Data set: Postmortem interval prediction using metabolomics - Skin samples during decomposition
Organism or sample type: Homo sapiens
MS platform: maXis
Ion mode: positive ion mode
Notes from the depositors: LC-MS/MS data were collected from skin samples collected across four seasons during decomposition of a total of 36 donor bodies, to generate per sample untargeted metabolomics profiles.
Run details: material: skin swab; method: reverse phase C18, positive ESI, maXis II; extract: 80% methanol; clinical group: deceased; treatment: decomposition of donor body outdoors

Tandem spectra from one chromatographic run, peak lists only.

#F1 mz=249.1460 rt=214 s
(249.145,100)
(173.131,10)
(176.990,8)
(233.018,8)
(195.149,8)
(153.093,8)
(98.100,7)
(105.022,7)
(131.060,7)
(121.067,7)
(247.075,6)
(95.074,6)
(108.045,5)
(119.088,5)

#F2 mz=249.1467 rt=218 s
(249.145,100)
(175.099,8)
(168.000,6)
(205.124,6)
(129.041,6)
(134.988,6)
(202.131,5)
(207.109,5)
(211.009,5)
(193.102,5)
(127.079,4)
(232.140,4)
(208.090,4)
(137.997,2)

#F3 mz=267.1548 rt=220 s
(131.090,100)
(231.210,77)
(217.075,70)
(253.048,70)
(233.190,67)
(263.113,62)
(151.119,61)
(207.094,51)
(124.118,50)
(245.000,50)
(245.027,50)
(207.023,47)
(251.138,46)
(255.114,46)

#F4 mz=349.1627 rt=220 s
(349.162,100)
(245.053,18)
(251.123,16)
(145.019,15)
(201.070,15)
(331.185,15)
(139.046,14)
(209.042,14)
(95.080,14)
(134.079,13)
(163.131,13)
(182.182,12)
(203.059,12)
(226.180,12)

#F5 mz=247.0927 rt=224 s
(247.090,100)
(157.012,23)
(227.203,22)
(155.101,20)
(230.123,18)
(141.131,15)
(222.999,14)
(215.061,12)
(230.167,11)
(231.063,11)
(123.079,10)
(229.127,10)
(243.180,6)
(173.045,6)

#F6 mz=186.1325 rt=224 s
(186.132,100)
(163.120,95)
(98.069,29)
(125.084,29)
(181.037,27)
(125.068,27)
(113.088,25)
(153.091,23)
(169.119,23)
(169.083,22)
(181.128,22)
(131.066,22)
(93.041,21)
(181.066,21)

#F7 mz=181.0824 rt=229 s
(159.977,100)
(153.116,83)
(101.062,59)
(105.019,14)
(136.087,13)

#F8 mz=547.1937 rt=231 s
(337.105,100)
(338.109,21)
(233.082,15)
(335.181,6)
(234.080,5)
(339.093,2)
(336.166,2)
(337.187,2)
(495.148,2)
(197.104,2)
(241.142,2)
(125.086,2)
(335.143,2)
(294.108,2)

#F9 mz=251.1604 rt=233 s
(90.042,100)
(228.996,91)
(173.120,87)
(166.077,84)
(225.049,81)
(247.085,75)
(149.062,73)
(120.073,64)
(135.087,63)
(229.113,53)
(242.133,53)
(204.123,50)

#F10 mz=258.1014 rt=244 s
(163.078,100)
(164.080,97)
(105.034,95)
(215.025,91)
(258.103,68)
(160.991,66)
(163.060,65)
(197.008,39)
(191.065,33)
(191.026,25)
(240.129,24)
(103.045,24)
(181.084,23)
(92.053,21)

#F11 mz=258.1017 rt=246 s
(164.081,100)
(215.022,81)
(163.072,61)
(197.010,56)
(240.132,44)
(258.102,40)
(117.092,36)
(179.002,34)
(105.036,32)
(239.130,26)
(160.988,23)
(197.083,20)
(164.047,18)
(255.054,17)

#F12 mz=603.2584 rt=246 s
(365.133,100)
(261.107,36)
(366.137,22)
(367.154,7)
(365.068,6)
(367.217,5)
(262.121,2)
(337.104,2)
(365.998,2)
(262.103,2)
(369.214,2)
(243.072,2)
(349.206,2)
(280.113,1)

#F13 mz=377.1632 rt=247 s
(258.100,100)
(295.089,18)
(197.009,11)
(215.022,11)
(105.036,8)
(160.988,7)
(313.092,7)
(178.996,6)
(259.111,4)
(277.071,4)
(173.049,4)
(197.069,4)
(314.104,3)
(296.085,3)

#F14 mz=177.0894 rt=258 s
(177.091,100)
(177.163,10)
(176.112,7)

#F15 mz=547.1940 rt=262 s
(337.105,100)
(338.107,20)
(233.078,19)
(261.105,8)
(234.075,5)
(545.363,3)
(245.135,3)
(215.150,3)
(335.150,2)
(339.122,2)
(229.137,2)
(307.197,2)
(339.009,2)
(266.168,2)

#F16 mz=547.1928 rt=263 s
(337.103,100)
(338.110,23)
(233.080,16)
(233.047,3)
(261.116,3)
(261.087,3)
(336.995,3)
(267.147,3)
(199.112,2)
(339.122,2)
(544.290,2)
(262.128,2)
(392.697,2)
(505.343,2)

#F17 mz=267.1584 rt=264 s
(267.156,100)
(221.121,14)
(177.121,13)
(245.039,12)
(209.122,12)
(215.064,11)
(168.102,11)
(265.257,10)
(173.152,8)
(211.061,8)
(249.147,8)
(199.092,7)
(263.065,7)
(185.141,6)

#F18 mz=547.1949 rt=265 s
(337.106,100)
(338.109,20)
(233.080,12)
(335.180,6)
(261.104,5)
(337.009,4)
(233.047,3)
(234.084,3)
(457.153,3)
(508.954,3)
(307.200,3)
(168.111,3)
(341.939,3)
(301.114,3)

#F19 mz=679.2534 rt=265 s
(365.135,100)
(337.102,35)
(366.142,23)
(338.106,13)
(367.137,6)
(351.219,5)
(335.179,4)
(339.113,3)
(93.071,3)
(351.191,3)
(337.025,3)
(261.117,2)
(365.201,2)
(179.111,2)

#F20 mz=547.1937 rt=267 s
(337.104,100)
(338.111,12)
(233.078,10)
(339.122,3)
(235.098,3)
(275.130,2)
(335.193,2)
(340.932,2)
(207.109,2)
(282.180,2)
(337.007,2)
(407.125,2)
(168.078,2)
(339.167,2)

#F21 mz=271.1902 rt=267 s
(271.190,100)
(175.149,12)
(254.210,10)
(149.056,9)
(253.172,9)
(179.006,9)
(168.988,8)
(109.101,8)
(248.072,8)
(243.029,7)
(149.039,7)
(127.080,7)
(137.123,7)
(184.167,6)

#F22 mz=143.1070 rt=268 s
(143.104,100)
(131.946,34)
(84.958,26)

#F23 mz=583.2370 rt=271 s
(583.242,100)
(523.218,33)
(403.157,13)
(524.235,11)
(323.169,9)
(267.166,9)
(463.181,9)
(201.130,8)
(159.116,8)
(283.121,8)
(159.091,8)
(581.288,8)
(121.071,7)
(337.112,7)

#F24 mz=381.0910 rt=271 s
(233.076,100)
(379.256,71)
(193.124,65)
(379.135,61)
(347.198,55)
(293.116,53)
(361.233,48)
(331.188,47)
(239.164,46)
(350.213,46)
(179.107,45)
(360.256,45)
(305.181,44)
(177.127,43)

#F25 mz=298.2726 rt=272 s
(298.270,100)
(163.077,12)
(257.255,12)
(279.242,12)
(211.071,9)
(167.105,8)
(133.101,7)
(97.106,7)
(161.135,7)
(123.116,6)
(141.095,6)
(263.186,6)
(237.221,6)
(163.052,6)

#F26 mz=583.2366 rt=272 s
(583.237,100)
(463.200,13)
(343.154,11)
(581.283,11)
(523.183,10)
(201.121,9)
(403.164,8)
(523.230,8)
(261.110,8)
(463.168,7)
(337.110,7)
(347.190,7)
(524.209,7)
(159.083,7)

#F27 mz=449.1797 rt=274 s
(429.248,100)
(447.246,87)
(241.138,85)
(430.260,79)
(245.129,76)
(432.316,64)
(227.122,59)
(313.308,59)
(327.132,54)
(429.196,54)
(433.263,52)
(193.094,51)
(230.077,50)
(260.152,50)

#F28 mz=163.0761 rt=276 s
(163.079,100)
(105.034,43)
(121.023,13)

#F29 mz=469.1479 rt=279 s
(261.109,100)
(469.155,51)
(233.083,34)
(467.296,10)
(161.133,7)
(466.225,7)
(262.116,6)
(225.108,6)
(219.017,6)
(367.176,6)
(252.181,6)
(109.106,6)
(169.099,6)
(261.059,6)

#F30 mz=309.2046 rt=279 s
(295.080,100)
(289.188,84)
(291.181,74)
(275.193,73)
(126.024,66)
(189.091,62)
(245.218,53)
(255.096,52)
(105.071,50)
(161.137,49)
(249.174,49)
(139.104,47)
(85.067,46)
(193.127,44)

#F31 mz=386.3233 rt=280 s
(386.320,100)
(104.071,13)
(351.216,12)
(87.052,12)
(253.092,10)
(317.137,10)
(384.214,10)
(349.233,9)
(244.196,9)
(182.120,8)
(229.068,8)
(278.138,8)
(295.017,8)
(121.099,7)

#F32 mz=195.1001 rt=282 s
(159.119,100)
(177.118,97)
(171.020,95)
(176.151,85)
(150.043,84)
(137.055,77)
(189.050,77)
(154.982,65)

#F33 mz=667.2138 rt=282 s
(337.103,100)
(353.099,92)
(338.108,28)
(354.101,15)
(335.190,9)
(337.224,7)
(609.261,5)
(337.201,5)
(335.221,5)
(337.016,5)
(549.234,5)
(609.220,4)
(351.212,4)
(169.104,4)

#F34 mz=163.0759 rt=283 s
(163.073,100)
(105.040,22)
(105.017,12)
(121.030,9)
(106.036,7)

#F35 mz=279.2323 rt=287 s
(279.236,100)
(237.161,31)
(134.100,30)
(151.145,28)
(209.157,28)
(277.183,26)
(245.247,22)
(255.016,22)
(163.114,21)
(164.092,21)
(200.992,20)
(218.110,20)
(223.166,20)
(243.209,20)

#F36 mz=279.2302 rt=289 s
(279.228,100)
(277.209,27)
(191.079,27)
(81.069,26)
(119.070,16)
(168.112,16)
(260.177,15)
(223.164,15)
(233.222,15)
(151.096,13)
(96.092,13)
(181.103,13)
(179.184,12)
(247.089,12)

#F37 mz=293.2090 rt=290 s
(293.206,100)
(275.207,26)
(277.212,16)
(95.090,14)
(163.112,12)
(177.167,11)
(247.210,11)
(177.121,10)
(179.106,9)
(291.115,9)
(291.192,8)
(99.081,7)
(161.095,7)
(191.146,7)

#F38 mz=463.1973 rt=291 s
(463.194,100)
(461.223,12)
(243.085,11)
(217.068,10)
(294.217,9)
(460.324,9)
(262.155,7)
(461.312,7)
(238.083,6)
(276.186,6)
(208.183,6)
(425.158,6)
(305.126,6)
(171.088,6)

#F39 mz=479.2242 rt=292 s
(233.078,100)
(269.132,15)
(234.086,14)
(261.117,7)
(318.053,7)
(477.327,7)
(211.147,6)
(233.141,6)
(266.223,6)
(123.036,6)
(433.200,5)
(251.127,5)
(265.231,5)
(269.086,5)

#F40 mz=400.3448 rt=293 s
(258.214,100)
(382.326,35)
(234.081,35)
(353.833,29)
(242.251,26)
(259.206,25)
(170.127,24)
(164.102,24)
(125.088,23)
(383.205,23)
(240.195,23)
(339.154,22)
(381.237,21)
(228.230,21)

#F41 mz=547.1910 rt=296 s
(337.101,100)
(338.108,17)
(233.082,13)
(335.084,12)
(337.030,6)
(336.093,5)
(335.225,5)
(339.110,4)
(261.104,4)
(234.089,4)
(545.251,3)
(309.202,3)
(217.111,3)
(337.239,3)

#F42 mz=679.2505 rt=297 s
(365.136,100)
(337.104,41)
(366.141,27)
(338.110,6)
(367.138,5)
(365.232,3)
(367.210,3)
(335.095,3)
(363.202,3)
(365.195,2)
(366.066,2)
(676.381,2)
(175.150,2)
(366.244,2)

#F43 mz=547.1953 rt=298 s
(337.105,100)
(233.078,19)
(338.110,17)
(234.076,4)
(261.095,3)
(545.355,3)
(277.218,3)
(545.323,3)
(264.075,3)
(527.326,3)
(335.091,2)
(221.092,2)
(267.159,2)
(359.211,2)

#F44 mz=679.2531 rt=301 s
(365.134,100)
(337.105,55)
(366.136,18)
(335.222,8)
(338.112,6)
(338.093,5)
(369.190,4)
(367.160,4)
(385.192,4)
(367.113,3)
(337.235,3)
(365.043,3)
(363.214,3)
(435.746,3)

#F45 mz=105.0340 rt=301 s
(105.036,100)

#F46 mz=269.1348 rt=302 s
(269.135,100)
(169.128,12)
(219.041,10)
(205.200,9)
(192.176,9)
(165.124,7)
(215.056,7)
(171.101,7)
(190.166,7)
(227.034,7)
(203.067,6)
(203.994,6)
(209.143,6)
(267.151,6)

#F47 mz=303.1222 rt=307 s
(303.123,100)
(301.157,15)
(225.151,14)
(125.096,12)
(195.169,10)
(301.123,10)
(237.179,10)
(245.184,10)
(111.105,9)
(263.169,9)
(285.042,8)
(97.067,8)
(191.061,8)
(284.243,7)

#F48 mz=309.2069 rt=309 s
(291.190,100)
(163.107,41)
(161.104,39)
(207.140,35)
(307.194,32)
(175.082,31)
(189.117,31)
(123.071,28)
(200.043,27)
(221.185,26)
(133.075,25)
(205.187,24)
(263.203,24)
(307.225,24)

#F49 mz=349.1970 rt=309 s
(349.195,100)
(261.113,24)
(211.125,15)
(134.070,12)
(175.120,12)
(173.126,12)
(159.119,11)
(332.180,11)
(95.042,11)
(89.060,10)
(262.127,10)
(347.158,10)
(177.132,9)
(343.063,9)

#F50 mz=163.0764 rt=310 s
(105.028,100)
(113.957,53)
(144.924,23)

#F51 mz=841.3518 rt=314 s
(841.353,100)
(781.329,27)
(601.262,18)
(661.301,16)
(782.331,15)
(661.262,14)
(722.306,10)
(342.190,10)
(311.119,10)
(239.146,10)
(553.307,9)
(314.123,9)
(167.085,9)
(263.154,9)

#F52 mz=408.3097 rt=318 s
(126.051,100)
(339.214,49)
(163.137,47)
(99.044,43)
(107.084,41)
(349.153,39)
(126.010,33)
(369.211,33)
(130.052,31)
(386.135,29)
(292.198,29)
(149.086,28)
(234.076,28)
(263.180,28)

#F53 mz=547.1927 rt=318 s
(337.100,100)
(233.080,41)
(335.219,24)
(338.084,21)
(545.344,12)
(335.183,7)
(261.103,7)
(336.233,7)
(337.243,6)
(235.127,4)
(547.186,4)
(545.302,4)
(145.049,4)
(117.090,4)

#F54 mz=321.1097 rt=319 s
(321.114,100)
(319.308,37)
(319.237,31)
(319.198,30)
(319.136,17)
(107.089,14)
(255.239,14)
(281.180,14)
(305.261,14)
(265.222,13)
(301.291,12)
(261.113,12)
(93.069,12)
(203.110,12)

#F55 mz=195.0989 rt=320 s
(149.132,100)
(93.078,82)
(177.127,79)
(159.033,70)
(107.089,66)
(149.116,56)
(139.075,48)
(117.062,45)
(135.123,44)
(133.111,42)
(135.047,35)
(159.120,16)

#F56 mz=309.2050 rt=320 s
(291.197,100)
(293.219,91)
(307.202,60)
(292.204,56)
(193.122,48)
(307.164,37)
(245.185,36)
(141.090,33)
(159.077,33)
(189.110,30)
(163.071,28)
(151.083,28)
(273.168,28)
(95.049,26)

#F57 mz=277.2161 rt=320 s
(105.032,100)
(161.117,95)
(134.097,92)
(259.211,88)
(250.093,73)
(158.070,68)
(167.152,65)
(119.082,64)
(175.146,64)
(222.076,58)
(121.100,56)
(193.092,56)
(109.106,54)
(244.214,54)

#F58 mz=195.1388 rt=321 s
(195.141,100)
(123.109,22)
(149.125,22)
(113.081,21)
(83.075,21)
(190.998,20)
(97.067,19)
(136.124,19)
(167.151,16)
(143.952,15)
(133.087,14)
(177.101,13)
(151.030,8)

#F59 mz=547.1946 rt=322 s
(337.104,100)
(233.078,41)
(335.219,35)
(338.105,28)
(335.160,10)
(545.347,8)
(234.084,6)
(337.228,5)
(307.182,5)
(545.185,5)
(338.053,4)
(207.169,4)
(349.917,4)
(446.336,4)

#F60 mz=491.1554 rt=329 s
(334.096,100)
(149.062,96)
(475.103,70)
(105.033,53)
(208.099,34)
(371.067,28)
(389.090,28)
(197.011,23)
(179.005,22)
(267.055,22)
(160.991,20)
(215.022,16)
(476.097,16)
(211.143,14)
